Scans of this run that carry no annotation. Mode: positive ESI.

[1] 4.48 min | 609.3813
mass=138.090;height=2,
mass=160.046;height=3,
mass=166.079;height=2,
mass=180.097;height=10,
mass=181.105;height=4,
mass=194.114;height=3,
mass=211.134;height=3,
mass=239.103;height=2,
mass=303.164;height=5,
mass=304.170;height=3,
mass=357.154;height=2,
mass=357.184;height=4,
mass=358.185;height=7,
mass=359.143;height=2,
mass=359.194;height=58,
mass=360.200;height=15,
mass=452.225;height=4,
mass=468.247;height=4,
mass=484.279;height=77,
mass=485.283;height=27,
mass=486.255;height=5,
mass=486.282;height=4,
mass=566.207;height=2,
mass=567.228;height=2,
mass=584.218;height=2,
mass=607.319;height=3,
mass=607.368;height=9,
mass=609.373;height=100

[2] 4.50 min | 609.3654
mass=83.055;height=3,
mass=96.042;height=3,
mass=102.070;height=4,
mass=126.093;height=3,
mass=133.081;height=5,
mass=161.126;height=3,
mass=166.084;height=4,
mass=180.099;height=39,
mass=194.111;height=5,
mass=197.047;height=3,
mass=227.118;height=3,
mass=259.134;height=4,
mass=303.184;height=4,
mass=304.173;height=5,
mass=341.119;height=3,
mass=358.190;height=5,
mass=359.142;height=4,
mass=359.195;height=68,
mass=360.146;height=3,
mass=360.199;height=16,
mass=452.280;height=4,
mass=484.278;height=100,
mass=485.284;height=27,
mass=486.253;height=7,
mass=487.260;height=6,
mass=566.202;height=4,
mass=584.221;height=7,
mass=607.372;height=3

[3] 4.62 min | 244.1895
mass=100.072;height=2,
mass=122.027;height=2,
mass=136.046;height=4,
mass=139.038;height=11,
mass=140.040;height=10,
mass=141.039;height=2,
mass=152.045;height=2,
mass=153.051;height=6,
mass=154.055;height=9,
mass=155.058;height=3,
mass=163.073;height=10,
mass=164.074;height=13,
mass=165.080;height=3,
mass=180.166;height=2,
mass=181.082;height=49,
mass=182.087;height=100,
mass=183.089;height=21,
mass=196.104;height=3

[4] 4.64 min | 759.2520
mass=184.074;height=4,
mass=235.063;height=15,
mass=253.074;height=27,
mass=254.078;height=2,
mass=271.084;height=100,
mass=272.087;height=7,
mass=279.053;height=7,
mass=297.065;height=12,
mass=315.074;height=53,
mass=316.077;height=5,
mass=413.161;height=3,
mass=431.173;height=28,
mass=432.178;height=7,
mass=475.163;height=33,
mass=476.164;height=8,
mass=477.160;height=2,
mass=519.152;height=40,
mass=520.154;height=13,
mass=521.160;height=2,
mass=537.162;height=8

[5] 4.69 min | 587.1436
mass=114.036;height=25,
mass=115.038;height=3,
mass=131.047;height=3,
mass=144.043;height=16,
mass=160.041;height=100,
mass=161.045;height=10,
mass=162.042;height=6,
mass=177.034;height=10,
mass=179.048;height=14,
mass=186.053;height=14,
mass=197.072;height=3,
mass=202.049;height=12,
mass=205.009;height=4,
mass=209.004;height=3,
mass=211.018;height=5,
mass=215.081;height=7,
mass=217.061;height=7,
mass=235.020;height=20,
mass=243.075;height=15,
mass=259.067;height=15,
mass=285.032;height=3,
mass=287.047;height=6,
mass=303.044;height=4,
mass=355.072;height=13,
mass=362.080;height=4,
mass=402.112;height=5,
mass=403.110;height=3,
mass=437.109;height=4

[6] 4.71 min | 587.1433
mass=114.035;height=27,
mass=131.994;height=3,
mass=142.030;height=6,
mass=144.043;height=18,
mass=160.042;height=100,
mass=161.045;height=10,
mass=162.037;height=4,
mass=177.032;height=15,
mass=179.048;height=14,
mass=186.054;height=18,
mass=187.063;height=4,
mass=202.051;height=13,
mass=211.021;height=8,
mass=217.063;height=5,
mass=228.076;height=4,
mass=235.019;height=23,
mass=237.016;height=4,
mass=243.076;height=19,
mass=244.080;height=7,
mass=259.068;height=15,
mass=262.028;height=3,
mass=287.048;height=9,
mass=355.074;height=15,
mass=402.117;height=4,
mass=403.122;height=3,
mass=419.098;height=4,
mass=464.218;height=4,
mass=558.024;height=3

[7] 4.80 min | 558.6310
mass=114.036;height=19,
mass=144.043;height=17,
mass=160.041;height=100,
mass=161.044;height=5,
mass=162.039;height=8,
mass=177.034;height=9,
mass=178.000;height=5,
mass=179.048;height=3,
mass=186.052;height=16,
mass=195.026;height=5,
mass=202.051;height=11,
mass=213.057;height=4,
mass=215.081;height=7,
mass=217.064;height=3,
mass=223.018;height=3,
mass=228.078;height=5,
mass=235.020;height=7,
mass=237.098;height=4,
mass=243.075;height=23,
mass=244.076;height=4,
mass=259.064;height=8,
mass=270.091;height=4,
mass=287.047;height=11,
mass=298.051;height=18,
mass=303.041;height=3,
mass=364.103;height=5,
mass=380.086;height=5,
mass=540.125;height=3

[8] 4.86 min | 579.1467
mass=114.035;height=25,
mass=130.048;height=3,
mass=142.031;height=3,
mass=144.042;height=27,
mass=145.047;height=3,
mass=160.041;height=100,
mass=161.044;height=10,
mass=162.036;height=5,
mass=177.031;height=15,
mass=179.047;height=13,
mass=186.053;height=24,
mass=187.059;height=4,
mass=205.009;height=3,
mass=209.004;height=3,
mass=211.019;height=5,
mass=215.081;height=9,
mass=228.075;height=5,
mass=235.019;height=23,
mass=243.075;height=31,
mass=244.079;height=5,
mass=245.037;height=4,
mass=287.047;height=11,
mass=346.085;height=4,
mass=355.073;height=13,
mass=402.109;height=4,
mass=403.110;height=3,
mass=421.115;height=4,
mass=577.355;height=3

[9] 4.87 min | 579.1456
mass=114.035;height=26,
mass=130.048;height=3,
mass=131.044;height=3,
mass=144.043;height=31,
mass=145.044;height=4,
mass=160.041;height=100,
mass=161.045;height=9,
mass=162.039;height=4,
mass=177.033;height=12,
mass=179.047;height=11,
mass=186.054;height=30,
mass=187.057;height=3,
mass=205.008;height=3,
mass=209.004;height=3,
mass=211.017;height=6,
mass=215.080;height=6,
mass=228.074;height=6,
mass=235.018;height=20,
mass=243.075;height=28,
mass=244.076;height=5,
mass=287.047;height=12,
mass=312.095;height=3,
mass=346.083;height=4,
mass=355.074;height=11,
mass=402.112;height=5,
mass=403.107;height=4,
mass=421.117;height=3,
mass=577.356;height=3

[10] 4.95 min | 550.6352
mass=114.035;height=22,
mass=130.049;height=5,
mass=144.042;height=34,
mass=145.048;height=3,
mass=160.041;height=100,
mass=161.044;height=7,
mass=162.039;height=5,
mass=177.031;height=15,
mass=177.996;height=2,
mass=179.046;height=2,
mass=186.053;height=35,
mass=187.057;height=5,
mass=195.024;height=3,
mass=215.080;height=10,
mass=228.075;height=6,
mass=235.019;height=5,
mass=243.021;height=4,
mass=243.075;height=34,
mass=244.078;height=6,
mass=245.038;height=5,
mass=270.087;height=2,
mass=287.047;height=16,
mass=288.051;height=3,
mass=298.051;height=17,
mass=300.047;height=2,
mass=364.094;height=4,
mass=402.111;height=8,
mass=540.122;height=3

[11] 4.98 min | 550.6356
mass=114.035;height=24,
mass=116.068;height=2,
mass=130.049;height=4,
mass=142.032;height=4,
mass=144.043;height=35,
mass=145.046;height=5,
mass=160.041;height=100,
mass=161.044;height=5,
mass=162.038;height=4,
mass=177.031;height=12,
mass=179.046;height=3,
mass=184.073;height=2,
mass=186.054;height=39,
mass=195.023;height=3,
mass=215.081;height=10,
mass=223.019;height=3,
mass=228.077;height=8,
mass=235.018;height=5,
mass=243.029;height=2,
mass=243.076;height=37,
mass=244.079;height=7,
mass=245.037;height=5,
mass=270.085;height=3,
mass=287.048;height=12,
mass=298.051;height=19,
mass=299.053;height=3,
mass=364.096;height=3,
mass=402.111;height=6

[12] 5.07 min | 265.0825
mass=79.051;height=3,
mass=84.959;height=4,
mass=100.028;height=3,
mass=118.062;height=4,
mass=131.001;height=4,
mass=141.070;height=4,
mass=152.061;height=45,
mass=153.062;height=6,
mass=165.069;height=49,
mass=166.074;height=19,
mass=167.084;height=100,
mass=168.086;height=15,
mass=237.100;height=3,
mass=238.097;height=3,
mass=260.959;height=4

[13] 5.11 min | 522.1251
mass=114.036;height=33,
mass=116.069;height=5,
mass=144.042;height=58,
mass=145.046;height=8,
mass=151.981;height=16,
mass=160.041;height=100,
mass=161.047;height=10,
mass=186.055;height=52,
mass=187.058;height=9,
mass=195.023;height=5,
mass=201.070;height=5,
mass=215.081;height=6,
mass=227.063;height=4,
mass=228.079;height=11,
mass=241.029;height=27,
mass=243.021;height=5,
mass=243.075;height=20,
mass=244.078;height=7,
mass=245.035;height=9,
mass=270.084;height=4,
mass=285.186;height=4,
mass=287.046;height=27,
mass=337.199;height=4,
mass=360.100;height=4,
mass=384.107;height=5,
mass=402.111;height=12,
mass=403.113;height=4,
mass=483.099;height=4

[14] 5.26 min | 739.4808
mass=129.099;height=5,
mass=130.067;height=7,
mass=184.071;height=7,
mass=417.313;height=5,
mass=438.304;height=7,
mass=592.688;height=5,
mass=608.188;height=5,
mass=622.026;height=5,
mass=737.443;height=5,
mass=739.480;height=100

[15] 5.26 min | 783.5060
mass=120.079;height=7,
mass=129.092;height=3,
mass=142.940;height=3,
mass=184.073;height=100,
mass=209.081;height=3,
mass=315.173;height=3,
mass=409.179;height=4,
mass=416.302;height=4,
mass=439.288;height=3,
mass=522.220;height=3,
mass=626.211;height=3,
mass=668.144;height=3,
mass=783.510;height=53

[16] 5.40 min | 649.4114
mass=84.047;height=5,
mass=86.001;height=6,
mass=91.052;height=6,
mass=207.096;height=6,
mass=225.039;height=5,
mass=281.108;height=5,
mass=299.143;height=23,
mass=441.165;height=10,
mass=443.190;height=5,
mass=549.953;height=5,
mass=649.412;height=100

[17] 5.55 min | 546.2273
mass=114.036;height=14,
mass=128.051;height=20,
mass=130.062;height=4,
mass=144.043;height=36,
mass=145.041;height=3,
mass=146.064;height=6,
mass=160.015;height=4,
mass=160.042;height=100,
mass=161.042;height=7,
mass=172.072;height=16,
mass=174.057;height=52,
mass=175.059;height=10,
mass=186.051;height=27,
mass=187.058;height=5,
mass=188.069;height=6,
mass=199.023;height=3,
mass=203.080;height=8,
mass=228.074;height=5,
mass=243.076;height=59,
mass=244.080;height=11,
mass=244.103;height=15,
mass=245.038;height=4,
mass=261.086;height=4,
mass=287.050;height=15,
mass=330.126;height=6,
mass=376.129;height=30,
mass=402.111;height=9,
mass=420.128;height=3

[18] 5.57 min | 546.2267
mass=87.028;height=4,
mass=100.039;height=7,
mass=114.036;height=19,
mass=128.051;height=23,
mass=130.071;height=4,
mass=144.042;height=42,
mass=145.047;height=10,
mass=160.042;height=100,
mass=161.043;height=7,
mass=172.075;height=21,
mass=174.056;height=56,
mass=175.061;height=7,
mass=186.053;height=23,
mass=188.069;height=7,
mass=199.086;height=4,
mass=203.082;height=7,
mass=228.077;height=8,
mass=243.077;height=48,
mass=244.078;height=12,
mass=244.106;height=10,
mass=245.035;height=4,
mass=261.085;height=8,
mass=287.045;height=13,
mass=330.121;height=8,
mass=376.129;height=28,
mass=377.139;height=5,
mass=402.116;height=5,
mass=420.121;height=5

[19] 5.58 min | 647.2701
mass=115.036;height=4,
mass=177.107;height=2,
mass=190.084;height=8,
mass=205.098;height=5,
mass=207.113;height=3,
mass=255.112;height=4,
mass=257.132;height=3,
mass=267.119;height=4,
mass=269.124;height=3,
mass=271.140;height=3,
mass=281.130;height=3,
mass=285.123;height=6,
mass=286.128;height=4,
mass=287.142;height=3,
mass=299.078;height=3,
mass=299.137;height=100,
mass=300.142;height=18,
mass=301.114;height=5,
mass=317.094;height=3,
mass=327.131;height=10,
mass=329.143;height=3,
mass=331.127;height=4,
mass=397.179;height=3,
mass=411.162;height=5,
mass=441.164;height=11,
mass=442.169;height=3,
mass=443.179;height=11,
mass=647.269;height=13

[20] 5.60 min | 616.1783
mass=160.045;height=3,
mass=181.086;height=2,
mass=197.119;height=3,
mass=313.146;height=2,
mass=319.194;height=2,
mass=330.968;height=2,
mass=429.450;height=2,
mass=457.234;height=3,
mass=498.148;height=4,
mass=499.158;height=4,
mass=500.252;height=3,
mass=555.168;height=3,
mass=557.163;height=50,
mass=558.162;height=21,
mass=559.179;height=4,
mass=614.146;height=4,
mass=614.185;height=8,
mass=616.174;height=100

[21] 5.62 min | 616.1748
mass=83.016;height=2,
mass=129.077;height=2,
mass=178.897;height=2,
mass=184.071;height=3,
mass=234.114;height=2,
mass=436.978;height=2,
mass=498.142;height=5,
mass=499.155;height=4,
mass=500.157;height=2,
mass=543.138;height=4,
mass=555.167;height=3,
mass=557.160;height=49,
mass=558.164;height=16,
mass=559.154;height=2,
mass=614.177;height=5,
mass=616.176;height=100

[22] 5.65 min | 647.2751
mass=162.072;height=4,
mass=174.086;height=6,
mass=187.086;height=4,
mass=189.094;height=5,
mass=205.092;height=5,
mass=229.098;height=6,
mass=239.122;height=7,
mass=255.115;height=11,
mass=299.100;height=5,
mass=299.138;height=11,
mass=300.148;height=7,
mass=307.132;height=4,
mass=313.044;height=4,
mass=313.152;height=100,
mass=314.159;height=10,
mass=315.136;height=6,
mass=333.142;height=5,
mass=340.138;height=5,
mass=341.151;height=8,
mass=413.169;height=5,
mass=423.155;height=6,
mass=425.165;height=5,
mass=441.161;height=15,
mass=443.177;height=9,
mass=647.276;height=26

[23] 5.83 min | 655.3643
mass=190.999;height=4,
mass=337.161;height=31,
mass=338.162;height=7,
mass=339.175;height=100,
mass=340.182;height=15,
mass=441.183;height=5,
mass=477.263;height=4

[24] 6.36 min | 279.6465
mass=95.085;height=7,
mass=98.986;height=7,
mass=104.105;height=37,
mass=112.989;height=17,
mass=118.917;height=6,
mass=124.998;height=20,
mass=130.999;height=5,
mass=136.929;height=16,
mass=149.010;height=13,
mass=154.938;height=12,
mass=162.946;height=10,
mass=163.015;height=9,
mass=166.060;height=4,
mass=172.953;height=19,
mass=180.955;height=20,
mass=184.072;height=100,
mass=185.075;height=7,
mass=190.962;height=28,
mass=192.956;height=8,
mass=198.968;height=28,
mass=210.969;height=8,
mass=214.961;height=6,
mass=216.977;height=55,
mass=219.052;height=4,
mass=228.978;height=22,
mass=240.099;height=7,
mass=244.019;height=5,
mass=258.033;height=4

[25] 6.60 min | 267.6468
mass=104.105;height=38,
mass=112.990;height=32,
mass=118.918;height=19,
mass=124.998;height=25,
mass=131.002;height=11,
mass=135.921;height=8,
mass=136.929;height=49,
mass=154.942;height=8,
mass=162.943;height=22,
mass=172.929;height=7,
mass=172.955;height=14,
mass=180.955;height=12,
mass=184.071;height=100,
mass=185.074;height=7,
mass=190.963;height=32,
mass=192.958;height=7,
mass=198.967;height=38,
mass=210.964;height=6,
mass=216.978;height=24,
mass=228.977;height=8,
mass=244.021;height=6

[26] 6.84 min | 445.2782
mass=121.063;height=15,
mass=123.044;height=3,
mass=123.079;height=15,
mass=125.021;height=3,
mass=137.059;height=3,
mass=141.053;height=14,
mass=147.042;height=3,
mass=149.058;height=29,
mass=150.061;height=3,
mass=151.074;height=32,
mass=155.070;height=3,
mass=167.070;height=47,
mass=168.072;height=6,
mass=169.048;height=31,
mass=169.085;height=10,
mass=170.050;height=3,
mass=177.053;height=9,
mass=179.069;height=6,
mass=193.048;height=8,
mass=195.064;height=100,
mass=196.067;height=11,
mass=197.078;height=14,
mass=213.075;height=8,
mass=221.041;height=12,
mass=223.059;height=54,
mass=224.061;height=9,
mass=239.054;height=5,
mass=241.069;height=15

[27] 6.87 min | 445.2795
mass=121.065;height=14,
mass=123.078;height=14,
mass=141.052;height=10,
mass=147.042;height=10,
mass=149.056;height=33,
mass=150.062;height=8,
mass=151.037;height=12,
mass=151.074;height=35,
mass=155.073;height=8,
mass=163.015;height=6,
mass=167.069;height=31,
mass=169.049;height=11,
mass=169.084;height=7,
mass=179.033;height=63,
mass=184.073;height=7,
mass=193.049;height=26,
mass=195.065;height=85,
mass=196.068;height=12,
mass=197.082;height=12,
mass=211.058;height=7,
mass=213.072;height=9,
mass=221.044;height=100,
mass=222.048;height=15,
mass=223.060;height=35,
mass=239.052;height=13,
mass=241.068;height=18,
mass=337.202;height=11,
mass=339.220;height=13

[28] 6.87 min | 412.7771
mass=77.037;height=5,
mass=86.097;height=11,
mass=98.985;height=7,
mass=124.996;height=9,
mass=151.038;height=5,
mass=162.940;height=9,
mass=163.015;height=17,
mass=166.062;height=6,
mass=168.986;height=5,
mass=180.954;height=7,
mass=181.024;height=6,
mass=184.071;height=22,
mass=198.967;height=4,
mass=216.977;height=5,
mass=224.104;height=4,
mass=246.926;height=4,
mass=251.136;height=5,
mass=319.125;height=4,
mass=319.192;height=40,
mass=320.196;height=8,
mass=321.216;height=12,
mass=331.947;height=4,
mass=337.204;height=100,
mass=338.209;height=28,
mass=339.223;height=14,
mass=341.243;height=8,
mass=359.248;height=11

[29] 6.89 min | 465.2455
mass=110.976;height=5,
mass=159.117;height=7,
mass=168.069;height=4,
mass=169.047;height=6,
mass=177.017;height=4,
mass=184.072;height=5,
mass=195.061;height=12,
mass=213.071;height=5,
mass=223.059;height=7,
mass=225.071;height=4,
mass=319.193;height=5,
mass=337.209;height=10,
mass=391.175;height=5,
mass=409.186;height=16,
mass=410.187;height=5,
mass=465.246;height=100

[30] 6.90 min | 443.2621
mass=124.995;height=3,
mass=125.018;height=3,
mass=137.062;height=4,
mass=141.059;height=3,
mass=147.044;height=5,
mass=149.058;height=14,
mass=151.039;height=10,
mass=152.039;height=5,
mass=167.072;height=7,
mass=169.052;height=8,
mass=177.055;height=4,
mass=179.033;height=100,
mass=180.037;height=9,
mass=180.955;height=4,
mass=184.071;height=4,
mass=193.048;height=11,
mass=195.065;height=26,
mass=211.060;height=12,
mass=213.072;height=3,
mass=221.043;height=73,
mass=222.047;height=14,
mass=223.058;height=10,
mass=241.069;height=3,
mass=319.191;height=4,
mass=320.195;height=3,
mass=321.210;height=3,
mass=337.198;height=6,
mass=339.211;height=3

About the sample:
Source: Homo sapiens
Instrument: maXis
This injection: material: plasma
Dataset: S aureus infection biomarkers
